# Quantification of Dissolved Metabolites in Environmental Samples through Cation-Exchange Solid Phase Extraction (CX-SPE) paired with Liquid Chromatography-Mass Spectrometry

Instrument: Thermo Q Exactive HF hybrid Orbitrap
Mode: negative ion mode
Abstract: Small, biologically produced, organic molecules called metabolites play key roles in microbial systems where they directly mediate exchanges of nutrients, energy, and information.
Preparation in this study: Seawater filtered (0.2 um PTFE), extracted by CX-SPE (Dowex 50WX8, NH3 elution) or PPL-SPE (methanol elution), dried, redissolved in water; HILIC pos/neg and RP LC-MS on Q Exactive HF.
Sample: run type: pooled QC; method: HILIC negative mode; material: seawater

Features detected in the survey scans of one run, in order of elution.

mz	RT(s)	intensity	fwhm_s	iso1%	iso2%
78.958	721	6.1e4	12	-	-
61.027	721	5.2e4	14	-	-
195.030	721	4.0e4	18	-	-
115.014	723	4.7e4	40	-	-
416.843	723	4.2e4	31	-	-
252.101	723	3.9e4	26	-	-
97.003	723	3.8e4	22	-	-
234.933	724	8.0e4	96	-	-
267.049	725	7.1e4	10	-	-
189.041	725	6.5e4	95	-	-
61.003	725	5.9e4	14	-	-
329.125	725	5.3e4	68	-	-
94.962	726	5.3e4	43	-	-
147.056	726	4.0e4	68	-	-
131.082	728	1.7e5	12	-	-
88.039	728	6.2e4	13	-	-
227.525	728	4.0e4	7	-	-
174.088	729	1.3e5	12	-	-
140.985	729	3.9e4	78	-	-
194.940	730	1.9e5	135	-	-
300.905	731	7.4e4	72	-	-
512.834	731	4.1e4	12	-	-
227.528	732	4.4e4	33	-	-
66.009	734	3.2e5	5	-	-
199.018	734	1.5e5	11	-	-
158.047	734	1.1e5	10	-	-
94.004	734	7.9e4	6	-	-
135.067	734	7.8e4	11	-	-
76.987	734	6.5e4	3	-	-
61.027	734	5.8e4	23	-	-
137.046	734	5.7e4	7	-	-
125.071	734	3.8e4	22	-	-
201.089	734	3.8e4	10	-	-
114.935	735	1.2e5	22	-	-
118.951	735	5.0e4	20	-	-
78.973	735	5.0e4	79	-	-
114.004	736	1.6e5	18	-	-
174.078	736	8.6e4	9	-	-
61.036	736	7.6e4	86	-	-
252.101	736	4.3e4	7	-	-
158.055	736	4.1e4	25	-	-
131.043	736	4.1e4	19	-	-
137.071	736	3.9e4	36	-	-
222.078	736	3.8e4	17	-	-
111.970	737	1.7e5	10	-	-
322.887	738	9.1e4	70	-	-
94.997	738	5.4e4	14	-	-
137.002	738	4.2e4	5	-	-
61.017	739	1.1e5	20	-	-
159.029	742	1.1e5	16	-	-
212.017	742	5.9e4	7	-	-
258.922	742	4.8e4	8	-	-
110.984	742	3.9e4	39	-	-
193.014	743	6.2e4	13	-	-
84.990	743	4.1e4	46	-	-
440.862	744	5.1e4	62	-	-
61.027	744	5.0e4	11	-	-
184.020	744	5.0e4	16	-	-
122.035	745	3.2e5	9	-	-
94.040	745	3.9e4	34	-	-
181.014	746	1.4e5	24	-	-
174.067	746	9.2e4	6	-	-
227.105	746	4.5e4	41	-	-
240.089	746	4.5e4	14	-	-
172.051	746	4.5e4	27	-	-
207.051	746	3.9e4	13	-	-
343.996	747	2.3e5	12	14	-
315.042	747	1.1e5	11	-	-
80.974	747	4.3e4	14	-	-
351.998	750	8.0e4	10	-	-
94.963	750	4.2e4	17	-	-
76.003	750	6.8e4	25	-	-
113.023	750	5.1e4	30	-	-
156.030	751	1.2e5	10	-	-
174.041	751	6.5e4	12	-	-
166.014	752	8.1e4	12	-	-
406.869	752	4.2e4	54	-	-
61.009	752	4.0e4	6	-	-
171.006	753	7.5e4	13	-	-
112.039	753	6.9e4	19	-	-
377.087	753	3.9e4	18	-	-
245.972	755	4.4e4	22	-	-
61.002	758	1.7e5	4	-	-
391.124	758	1.1e5	13	-	-
61.017	758	1.1e5	8	-	-
125.899	758	8.7e4	130	-	-
193.073	758	8.3e4	6	-	-
242.997	758	6.5e4	17	-	-
587.061	758	4.1e4	10	-	-
341.110	759	1.8e5	17	-	-
177.040	759	1.1e5	60	-	-
397.114	759	9.4e4	14	-	-
61.004	759	5.8e4	21	-	-
351.144	759	4.2e4	12	-	-
375.132	760	2.7e5	12	-	-
93.045	760	5.2e4	22	-	-
227.524	760	4.0e4	34	-	-
101.060	761	1.4e5	209	-	-
503.079	761	5.7e4	9	-	-
61.010	761	5.2e4	18	-	-
93.017	761	4.2e4	20	-	-
172.070	761	4.1e4	15	-	-
416.146	762	2.8e5	11	-	-
114.935	762	1.2e5	42	-	-
481.097	762	1.1e5	11	-	-
388.124	762	5.8e4	10	-	-
399.155	762	5.3e4	12	-	-
374.129	762	4.1e4	12	-	-
122.047	763	1.3e5	4	-	-
214.080	764	1.9e5	217	-	-
132.039	764	4.2e4	28	-	-
115.014	764	4.0e4	17	-	-
347.004	764	3.9e4	12	-	-
103.003	765	1.1e5	8	-	-
242.105	765	5.2e4	10	-	-
207.089	765	3.9e4	53	-	-
244.084	765	3.9e4	8	-	-
175.024	766	9.7e4	47	-	-
232.084	767	5.6e4	13	-	-
135.019	767	5.5e4	20	-	-
218.105	767	4.7e4	9	-	-
147.056	767	4.3e4	36	-	-
297.154	767	4.2e4	35	-	-
129.018	768	6.5e4	22	-	-
102.027	769	1.0e5	10	-	-
232.991	769	4.7e4	11	-	-
124.001	769	4.4e4	24	-	-
139.001	769	4.1e4	13	-	-
61.010	769	3.9e4	22	-	-
120.037	770	1.2e5	11	-	-
192.998	770	9.5e4	12	-	-
143.026	770	4.5e4	9	-	-
202.018	770	4.2e4	21	-	-
61.001	771	2.5e5	4	-	-
99.008	771	1.4e5	11	-	-
122.024	771	6.3e4	40	-	-
212.017	771	5.5e4	26	-	-
170.009	772	6.7e4	10	-	-
606.076	772	6.1e4	14	-	-
227.528	772	5.0e4	10	-	-
167.997	773	1.7e5	12	-	-
94.997	773	4.1e4	62	-	-
119.946	774	7.3e4	71	-	-
122.035	775	3.1e5	4	-	-
212.132	775	4.9e4	30	-	-
139.006	776	1.4e5	26	-	-
406.870	777	4.1e4	25	-	-
157.011	777	4.0e4	56	-	-
141.000	778	8.9e4	17	-	-
227.524	778	3.9e4	11	-	-
145.983	779	5.8e4	27	-	-
199.074	779	5.2e4	10	-	-
352.864	780	4.0e4	24	-	-
134.046	782	4.5e4	53	-	-
145.014	783	2.9e5	12	-	-
61.011	783	4.5e4	13	-	-
61.017	784	8.5e4	9	-	-
182.009	785	8.9e4	15	-	-
191.019	788	5.0e4	18	-	-
61.017	790	1.1e5	10	-	-
268.925	790	9.8e4	98	-	-
61.027	790	5.1e4	13	-	-
172.062	791	1.7e5	14	-	-
116.024	791	1.6e5	11	-	-
133.040	791	1.5e5	38	-	-
210.079	791	1.2e5	9	-	-
228.089	791	8.9e4	25	-	-
196.063	791	8.4e4	8	-	-
243.100	791	7.2e4	26	-	-
117.045	791	6.6e4	12	-	-
416.843	791	5.9e4	53	-	-
169.052	791	5.4e4	12	-	-
158.035	791	5.4e4	8	-	-
176.057	791	4.6e4	12	-	-
251.106	791	3.9e4	21	-	-
205.036	791	3.8e4	15	-	-
108.019	792	2.3e5	8	-	-
225.090	792	1.0e5	14	-	-
150.030	792	7.4e4	19	-	-
104.024	792	6.3e4	9	-	-
239.106	792	6.2e4	17	-	-
151.051	792	5.1e4	25	-	-
134.072	793	1.1e5	28	-	-
203.094	793	8.3e4	9	-	-
179.057	793	6.1e4	19	-	-
148.062	793	4.7e4	8	-	-
158.055	793	4.3e4	28	-	-
188.094	793	4.2e4	19	-	-
144.975	794	1.5e5	224	-	-
200.058	794	6.4e4	11	-	-
170.047	794	5.6e4	8	-	-
219.089	794	4.4e4	48	-	-
172.070	794	4.4e4	12	-	-
381.204	795	3.9e4	54	-	-
114.935	796	9.7e4	14	-	-
286.891	796	4.9e4	51	-	-
101.980	796	4.5e4	74	-	-
180.926	797	4.9e4	119	-	-
259.023	798	8.7e4	13	-	-
199.062	798	4.9e4	17	-	-
